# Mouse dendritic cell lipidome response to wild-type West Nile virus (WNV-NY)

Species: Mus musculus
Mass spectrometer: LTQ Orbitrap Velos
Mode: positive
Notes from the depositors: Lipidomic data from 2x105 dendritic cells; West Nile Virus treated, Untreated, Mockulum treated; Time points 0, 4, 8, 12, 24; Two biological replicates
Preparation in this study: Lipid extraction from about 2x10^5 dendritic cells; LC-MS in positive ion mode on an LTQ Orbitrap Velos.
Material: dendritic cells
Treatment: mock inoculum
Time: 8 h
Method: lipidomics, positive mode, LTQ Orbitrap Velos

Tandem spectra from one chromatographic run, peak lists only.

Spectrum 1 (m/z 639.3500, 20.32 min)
#MZ	Relative
387.308	2
433.205	6
527.400	4
582.360	17
583.333	100
584.277	4
620.769	4
621.809	9
622.439	28
630.821	5
631.634	3

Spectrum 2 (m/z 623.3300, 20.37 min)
#MZ	Relative
117.011	2
147.118	5
148.122	4
189.167	2
239.051	2
245.000	4
321.033	2
377.098	3
378.099	4
379.098	2
433.158	14
434.162	31
435.165	19
623.324	100

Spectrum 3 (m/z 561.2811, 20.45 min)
#MZ	Relative
165.033	25
231.080	3
339.043	12
353.190	3
395.106	100
451.169	72

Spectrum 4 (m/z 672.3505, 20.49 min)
#MZ	Relative
186.139	20
427.303	21
545.520	20
557.191	27
562.439	22
572.875	24
576.244	22
577.059	69
594.083	20
605.968	28
614.451	54
637.298	100
654.399	75
655.566	73

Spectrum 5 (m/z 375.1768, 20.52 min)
#MZ	Relative
263.050	42
319.113	100
375.176	67

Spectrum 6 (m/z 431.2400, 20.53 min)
#MZ	Relative
98.985	100
208.955	22
210.952	12
257.059	4
263.050	4
319.113	36
320.922	2
361.029	5
375.176	73
413.081	3

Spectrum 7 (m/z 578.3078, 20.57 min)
#MZ	Relative
321.259	17
457.350	16
458.271	24
464.356	19
493.137	19
518.451	24
520.272	33
533.320	18
543.390	30
551.528	17
559.509	20
560.364	63
561.456	100
569.782	75

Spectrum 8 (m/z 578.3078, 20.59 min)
#MZ	Relative
253.242	16
325.327	9
336.284	9
449.326	19
498.569	8
518.400	16
529.343	14
533.586	29
541.473	18
543.178	8
560.189	100
561.268	76
569.443	17
570.072	25

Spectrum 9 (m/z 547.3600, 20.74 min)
#MZ	Relative
121.065	18
133.087	100
134.091	30
165.092	28
166.096	16
177.114	31
209.120	15
247.208	13
248.210	16
291.235	33
292.238	57
403.235	12
404.239	26
530.383	24

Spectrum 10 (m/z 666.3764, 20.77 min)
#MZ	Relative
215.145	3
223.054	3
271.208	7
279.117	8
335.181	10
433.159	5
453.128	6
509.190	39
565.254	16
621.317	100

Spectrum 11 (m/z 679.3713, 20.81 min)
#MZ	Relative
361.748	13
375.277	12
451.433	12
539.541	13
575.695	8
593.253	8
617.564	8
620.454	8
621.469	87
637.399	12
642.133	8
645.337	9
662.554	48
663.535	100

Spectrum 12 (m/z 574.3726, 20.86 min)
#MZ	Relative
91.956	5
95.042	4
110.124	5
147.097	5
182.193	6
319.113	13
341.996	5
375.176	100
392.107	5
399.834	5
401.011	5
431.237	27
478.012	5
482.201	5

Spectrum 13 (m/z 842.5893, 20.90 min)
#MZ	Relative
413.497	28
523.581	41
571.983	27
579.853	26
613.915	34
657.115	25
754.729	22
756.981	35
780.776	21
782.700	30
785.794	26
787.381	25
824.411	100
825.408	48

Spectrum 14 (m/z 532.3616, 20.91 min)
#MZ	Relative
319.112	3
375.176	100
431.239	98
487.302	43
532.361	8

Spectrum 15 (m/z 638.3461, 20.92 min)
#MZ	Relative
337.026	3
393.090	8
394.093	7
525.185	11
526.188	26
581.249	14
582.252	100

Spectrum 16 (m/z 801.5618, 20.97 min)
#MZ	Relative
203.163	8
219.151	100
560.137	3
616.385	3
728.519	8
782.660	3
783.686	9
784.520	25

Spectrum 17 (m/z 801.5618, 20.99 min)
#MZ	Relative
203.067	4
219.103	100
219.930	3
545.412	4
559.804	3
573.421	2
727.753	2
728.511	7
738.530	2
743.378	4
783.236	9
784.501	27

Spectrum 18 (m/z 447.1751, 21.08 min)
#MZ	Relative
158.991	4
177.004	5
215.095	9
222.999	12
241.130	7
258.989	18
271.258	13
279.087	26
335.104	91
391.097	100
392.014	4
429.171	14
430.467	4
431.157	6

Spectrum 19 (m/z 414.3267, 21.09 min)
#MZ	Relative
101.061	24
103.076	90
105.070	19
121.066	49
147.104	37
165.093	59
209.118	36
242.098	36
243.101	33
277.217	29
285.174	100
301.142	37
302.148	57
344.979	69

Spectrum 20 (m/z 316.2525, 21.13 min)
#MZ	Relative
106.088	55
117.071	100
118.075	67
255.235	59

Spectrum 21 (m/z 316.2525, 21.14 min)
#MZ	Relative
88.116	5
106.116	7
117.124	20
118.075	9
193.112	4
255.285	16
271.258	3
280.237	6
281.005	14
298.224	48
299.218	100
307.002	20
307.667	15
310.219	4

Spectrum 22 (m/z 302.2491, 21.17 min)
#MZ	Relative
186.992	22
191.192	18
193.178	21
240.234	31
261.065	23
270.284	29
283.319	42
284.243	50
285.334	100
293.690	32

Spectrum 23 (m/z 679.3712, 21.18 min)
#MZ	Relative
266.140	18
334.352	20
366.345	15
451.285	16
479.400	16
487.320	16
530.868	13
547.675	14
635.506	16
647.527	14
661.247	88
662.504	100
670.515	28
672.976	26

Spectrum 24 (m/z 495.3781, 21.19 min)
#MZ	Relative
267.166	36
285.177	100
303.188	18

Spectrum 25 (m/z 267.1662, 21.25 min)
#MZ	Relative
109.148	7
123.103	9
155.127	9
165.191	7
169.205	6
195.185	10
207.230	8
211.151	31
221.090	14
225.153	11
231.243	18
235.207	7
239.268	7
249.202	100

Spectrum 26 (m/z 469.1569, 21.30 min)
#MZ	Relative
241.130	14
269.295	10
329.222	11
375.264	18
383.260	11
395.452	11
409.227	16
411.440	10
413.150	82
423.368	11
427.180	27
451.396	100
452.426	20
460.944	11

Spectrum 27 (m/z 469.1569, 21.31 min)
#MZ	Relative
157.054	8
213.159	10
296.995	8
329.306	9
375.173	12
409.349	15
413.153	58
423.400	15
425.370	7
427.196	9
433.220	8
437.235	12
451.365	100
452.355	12

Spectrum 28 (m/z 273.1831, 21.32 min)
#MZ	Relative
116.969	9
212.957	1
217.160	1
255.005	1
255.177	1
255.213	1
273.184	100

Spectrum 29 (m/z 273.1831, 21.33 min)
#MZ	Relative
135.115	5
147.149	7
173.209	6
185.214	10
189.190	14
199.189	6
203.228	7
215.191	5
217.227	18
227.186	7
229.243	5
241.209	13
255.223	100
256.034	8

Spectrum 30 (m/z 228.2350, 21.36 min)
#MZ	Relative
109.134	3
130.133	4
133.074	10
134.168	6
139.084	4
164.124	4
166.182	14
170.176	9
181.182	4
193.142	5
193.929	2
196.226	10
210.243	100
211.233	22
